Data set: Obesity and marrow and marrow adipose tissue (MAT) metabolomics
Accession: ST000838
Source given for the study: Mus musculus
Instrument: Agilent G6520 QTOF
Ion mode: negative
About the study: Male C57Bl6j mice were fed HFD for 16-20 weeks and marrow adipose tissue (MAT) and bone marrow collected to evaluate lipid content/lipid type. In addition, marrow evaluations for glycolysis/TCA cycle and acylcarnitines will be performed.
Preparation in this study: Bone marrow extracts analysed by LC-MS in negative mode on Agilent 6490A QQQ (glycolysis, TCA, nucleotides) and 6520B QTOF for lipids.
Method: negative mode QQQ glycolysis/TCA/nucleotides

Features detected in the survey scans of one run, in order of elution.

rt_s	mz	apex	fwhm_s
1385	309.103	9.5e2	14
1385	681.351	7.5e2	24
1386	431.181	8.3e2	7
1386	419.213	8.0e2	6
1386	348.885	7.6e2	10
1388	250.977	1.0e3	12
1389	233.061	1.2e3	15
1389	230.919	7.7e2	52
1390	256.239	1.1e3	168
1391	502.265	1.0e3	13
1392	331.099	8.0e2	8
1393	531.312	8.5e2	9
1393	474.259	8.4e2	12
1394	491.271	9.8e2	32
1394	727.369	7.8e2	31
1394	637.341	7.5e2	9
1395	502.273	9.8e2	13
1395	447.265	7.4e2	12
1396	430.840	8.4e2	71
1396	177.042	8.3e2	50
1396	299.823	7.7e2	55
1397	505.287	1.3e3	55
1397	389.127	7.7e2	35
1398	194.908	1.1e3	16
1398	444.870	8.6e2	162
1398	288.070	7.6e2	12
1398	416.269	7.4e2	22
1399	191.023	1.6e3	33
1399	367.892	1.0e3	23
1400	177.046	7.7e2	11
1404	474.258	8.3e2	11
1405	546.318	8.1e2	41
1405	348.883	7.9e2	12
1405	420.235	7.7e2	10
1406	309.104	1.2e3	69
1406	531.302	1.0e3	15
1406	371.871	8.5e2	16
1406	368.888	8.0e2	95
1407	637.347	7.9e2	47
1409	472.254	1.0e3	34
1409	419.219	1.0e3	35
1409	464.272	9.2e2	25
1410	447.273	9.6e2	25
1410	412.829	9.5e2	92
1410	388.137	7.9e2	23
1411	530.328	1.4e3	8
1411	408.286	9.5e2	59
1411	419.226	8.9e2	12
1412	233.062	1.2e3	13
1412	119.019	1.2e3	82
1413	253.021	1.1e3	16
1413	188.984	9.8e2	12
1413	341.035	9.0e2	67
1414	502.273	1.0e3	11
1414	430.838	7.6e2	25
1417	446.243	1.0e3	31
1418	212.933	1.2e3	142
1418	527.279	8.0e2	33
1418	435.287	7.6e2	22
1419	477.264	1.0e3	8
1420	671.343	9.2e2	8
1420	491.278	9.1e2	28
1420	249.978	8.0e2	19
1421	233.063	1.2e3	19
1421	329.098	9.9e2	25
1421	348.884	8.8e2	34
1421	459.313	7.6e2	21
1422	372.871	1.0e3	54
1422	446.249	9.9e2	8
1422	191.024	9.4e2	8
1422	464.269	8.2e2	8
1423	316.068	9.3e2	35
1423	531.313	8.8e2	28
1423	532.318	7.9e2	27
1426	521.010	9.0e2	13
1427	477.270	1.1e3	22
1427	209.066	9.6e2	38
1429	419.220	8.2e2	9
1429	347.094	7.5e2	17
1430	518.854	9.1e2	86
1430	390.258	8.8e2	75
1430	430.842	7.7e2	15
1431	388.138	8.6e2	11
1432	530.324	1.5e3	65
1434	367.891	1.0e3	62
1434	464.274	9.9e2	95
1436	477.275	8.4e2	5
1436	288.071	7.6e2	18
1438	371.874	1.1e3	49
1438	491.273	8.2e2	14
1440	472.254	1.0e3	47
1440	253.023	9.7e2	17
1440	209.068	9.0e2	37
1440	315.910	8.1e2	19
1441	194.912	1.1e3	11
1441	517.283	1.0e3	34
1441	446.241	7.8e2	4
1442	418.240	8.6e2	16
1442	403.003	8.5e2	14
1442	531.306	8.3e2	31
1442	502.270	7.9e2	30
1443	671.339	8.9e2	72
1444	270.901	8.9e2	13
1445	368.889	7.9e2	79
1446	352.862	1.4e3	107
1447	250.983	8.5e2	13
1448	445.248	7.7e2	14
1449	418.234	8.5e2	22
1449	412.832	7.6e2	10
1450	180.992	1.2e3	114
1451	515.288	1.2e3	81
1451	473.276	1.1e3	38
1452	491.272	8.5e2	28
1452	446.247	7.9e2	11
1453	475.847	7.3e2	81
1454	188.985	9.9e2	42
1455	294.893	1.6e3	209
1455	430.839	7.8e2	45
1456	477.269	1.1e3	73
1457	329.927	1.2e3	62
1457	518.853	9.3e2	29
1457	197.961	7.6e2	23
1459	418.239	8.6e2	16
1459	402.999	8.0e2	38
1460	315.908	8.3e2	56
1461	338.976	8.4e2	8
1462	329.930	1.2e3	5
1463	513.296	9.7e2	9
1463	446.243	9.0e2	13
1464	505.289	1.1e3	31
1464	697.352	9.1e2	41
1464	248.048	8.9e2	85
1465	490.287	1.0e3	50
1465	174.061	9.0e2	41
1466	331.923	1.5e3	105
1466	476.845	7.9e2	49
1467	445.250	7.9e2	30
1468	238.982	1.3e3	125
1468	500.849	7.4e2	7
1469	356.998	1.0e3	94
1469	418.234	7.8e2	8
1470	502.266	8.7e2	17
1470	173.077	8.3e2	147
1472	253.022	1.0e3	47
1472	441.874	8.4e2	20
1473	331.927	9.8e2	9
1474	419.219	7.5e2	11
1475	119.018	1.0e3	12
1476	446.247	7.8e2	6
1477	309.104	1.2e3	48
1478	284.271	9.8e2	147
1478	345.091	9.7e2	8
1478	214.917	8.1e2	32
1480	261.060	1.1e3	45
1482	416.274	7.7e2	48
1483	197.039	8.2e2	6
1483	270.901	7.4e2	7
1485	329.926	1.2e3	141
1486	444.245	1.2e3	92
1486	504.299	1.1e3	26
1486	502.260	8.9e2	17
1487	530.322	1.0e3	74
1487	418.239	8.4e2	10
1487	491.272	7.6e2	11
1487	329.098	7.5e2	13
1490	209.066	9.2e2	47
1491	501.275	9.9e2	6
1491	274.057	7.8e2	52
1492	473.272	9.3e2	13
1492	529.295	9.2e2	94
1492	430.837	7.6e2	30
1493	119.018	1.4e3	28
1493	505.288	9.3e2	11
1495	505.281	9.0e2	9
1496	371.873	9.3e2	53
1496	329.095	8.6e2	20
1496	255.824	8.4e2	22
1497	346.882	1.1e3	36
1498	380.910	1.2e3	187
1498	473.265	8.9e2	10
1499	331.925	1.2e3	10
1499	402.998	7.8e2	12
1500	338.971	7.8e2	8
1501	284.269	7.7e2	8
1502	211.935	1.3e3	81
1502	473.273	8.1e2	43
1505	173.078	9.0e2	36
1505	418.233	7.5e2	20
1507	188.983	8.5e2	29
1508	412.832	9.4e2	12
1508	197.960	7.5e2	45
1509	530.326	8.9e2	12
1509	256.240	8.3e2	13
1510	270.902	8.3e2	10
1511	177.043	9.5e2	76
1512	119.020	9.1e2	8
1512	490.283	8.4e2	22
1513	368.886	7.7e2	6
1515	197.040	8.0e2	20
1516	501.270	1.1e3	49
1516	327.019	1.1e3	45
1516	372.871	8.9e2	84
1517	367.891	9.9e2	78
1518	233.063	1.0e3	10
1518	441.877	7.8e2	83
1519	490.280	7.9e2	12
1519	309.103	7.5e2	10
1520	534.813	1.2e3	143
1520	515.287	1.2e3	53
1520	430.839	8.6e2	87
1521	398.869	1.2e3	7
1521	261.060	1.2e3	33
1521	235.928	8.6e2	13
1521	505.281	8.2e2	12
1522	504.297	9.7e2	34
1522	338.974	8.3e2	7
1525	230.918	8.6e2	69
1525	446.243	7.7e2	65
1526	412.832	8.0e2	14
1528	272.888	8.3e2	137
1528	191.023	8.2e2	6
1532	208.074	9.3e2	150
1533	261.059	9.3e2	44
1534	475.846	8.6e2	68
1535	488.289	1.3e3	14
1535	578.821	1.1e3	144
1535	329.096	9.4e2	52
1535	188.984	7.9e2	11
1536	194.910	9.8e2	7
1536	346.878	8.4e2	9
1537	309.106	9.2e2	30
1538	352.861	1.4e3	94
1538	331.923	1.3e3	39
1538	268.905	1.2e3	57
1538	501.274	8.3e2	6
1538	275.109	7.9e2	28
1538	368.886	7.4e2	11
1539	488.286	1.6e3	49
1539	290.911	1.6e3	13
1539	345.092	8.4e2	24
1540	490.287	7.4e2	18
1541	327.022	1.1e3	8
1541	256.240	8.1e2	25
1541	194.938	8.0e2	10
1542	256.237	8.0e2	15
1542	331.099	7.6e2	20
1543	519.852	8.1e2	14
1544	233.061	1.1e3	40
1544	248.047	8.6e2	59
1544	315.907	7.4e2	8
1545	367.889	8.4e2	38
1545	476.845	7.4e2	72
1546	346.882	8.2e2	13
1550	456.836	1.1e3	138
1550	439.880	1.0e3	156
1551	230.918	9.5e2	14
1552	214.917	1.2e3	59
1553	274.054	8.4e2	50
1554	368.887	7.8e2	9
1555	212.930	1.3e3	5
1556	518.855	1.3e3	144
1557	477.272	8.3e2	22
1559	398.867	1.5e3	192
1559	177.042	9.5e2	52
1560	500.843	9.1e2	108
1560	315.909	8.0e2	21
1560	174.060	7.7e2	15
1561	235.926	1.0e3	33
1562	490.283	8.0e2	27
1562	194.938	7.7e2	11
1563	515.281	9.6e2	7
1564	352.861	1.2e3	54
1566	256.240	8.5e2	18
1568	412.827	9.8e2	75
1568	486.257	8.7e2	41
1568	275.110	8.0e2	44
1569	119.018	1.2e3	70
1569	230.918	8.4e2	13
1570	156.948	1.6e3	235
1571	504.297	8.0e2	36
1571	444.871	7.8e2	20
1572	294.893	1.6e3	163
1572	475.843	8.5e2	10
1574	505.281	8.7e2	15
1576	235.925	9.4e2	9
1577	193.054	8.8e2	18
1578	238.981	9.0e2	86
1579	477.265	8.0e2	16
1579	284.272	7.9e2	8
1580	379.912	7.3e2	24
1581	261.060	1.1e3	15
1581	578.820	9.9e2	53
1585	380.911	9.6e2	8
1586	473.272	9.9e2	13
1586	418.236	7.4e2	8
1587	371.873	9.2e2	52
1588	504.291	1.2e3	8
1588	444.868	9.3e2	26
1588	284.269	9.2e2	30
1588	329.093	7.8e2	11
1589	331.923	1.3e3	43
1589	490.282	1.1e3	19
1589	315.908	8.0e2	45
1590	214.918	1.0e3	37
1590	338.969	8.4e2	29
1591	235.925	1.0e3	43
1594	402.999	9.3e2	30
1596	309.105	1.4e3	109
1596	517.277	1.1e3	21
1597	270.909	7.7e2	9
1598	253.022	1.6e3	44
1598	505.280	1.2e3	16
1598	475.288	9.4e2	7
1598	230.919	9.1e2	42
1601	367.891	9.7e2	56
1601	194.908	8.5e2	23
1602	233.061	1.3e3	33
1603	331.926	1.1e3	18
1603	326.030	9.0e2	10
1603	546.314	8.9e2	10
1603	471.264	8.1e2	12
1604	388.972	1.0e3	16
1604	209.067	1.0e3	88
1604	527.284	9.8e2	20
1604	699.368	9.2e2	16
1605	403.002	1.2e3	11
1605	329.097	9.2e2	36
1606	519.278	8.8e2	17
1607	192.072	9.4e2	35
1608	423.280	8.6e2	21
1609	683.339	8.7e2	6
1609	420.235	7.9e2	7
1610	527.282	1.3e3	63
1610	173.077	9.7e2	98
1611	500.268	1.1e3	47
1611	317.102	8.5e2	14
1611	558.327	8.4e2	28
1611	289.106	8.4e2	17
1611	375.186	7.6e2	14
1612	546.319	1.2e3	36
1612	448.274	1.0e3	38
1613	755.381	1.0e3	47
1613	519.285	9.5e2	19
1613	643.365	7.4e2	13
1614	438.972	1.5e3	22
1614	607.365	8.8e2	15
1614	346.097	8.8e2	14
1615	459.312	1.3e3	14
1615	317.095	8.8e2	4
1615	528.291	8.7e2	27
1615	196.997	7.6e2	23
1616	664.342	1.6e3	28
1616	499.284	1.5e3	57
1616	460.238	1.4e3	64
1616	476.330	1.3e3	29
1616	506.297	1.1e3	35
1616	275.109	1.0e3	15
1616	348.882	1.0e3	30
1616	458.233	1.0e3	26
1616	675.356	8.3e2	60
1617	346.883	1.6e3	23
1617	681.353	1.3e3	71
1617	275.223	1.3e3	32
1618	699.364	1.4e3	21
1618	516.291	1.4e3	44
1618	591.338	1.3e3	35
1618	543.299	1.1e3	83
1618	304.173	9.0e2	47
1618	391.253	7.8e2	19
1619	637.346	1.6e3	85
1619	419.217	1.4e3	31
1619	581.360	1.2e3	27
1619	174.062	1.1e3	81
1619	683.344	1.1e3	46
1619	423.093	7.3e2	37
1620	418.238	1.5e3	24
1620	579.333	1.2e3	26
1620	288.067	8.8e2	24
1620	334.144	8.7e2	28
1620	367.067	8.7e2	30
1620	375.187	7.7e2	5
1620	404.235	7.5e2	40
1621	727.366	1.6e3	150
1621	347.092	1.5e3	20
1621	545.298	1.1e3	11
1621	506.307	1.1e3	11
1621	344.987	9.4e2	19
1621	401.201	8.4e2	20
1622	250.983	1.4e3	30
1622	209.069	1.1e3	19
1622	173.078	1.0e3	31
1622	548.288	8.3e2	16
1622	636.356	7.8e2	11
1622	572.333	7.8e2	40
1622	662.373	7.6e2	34
1623	402.999	1.4e3	24
1623	214.917	9.6e2	103
1623	403.193	9.2e2	5
1623	709.361	8.9e2	55
1624	698.358	9.3e2	44
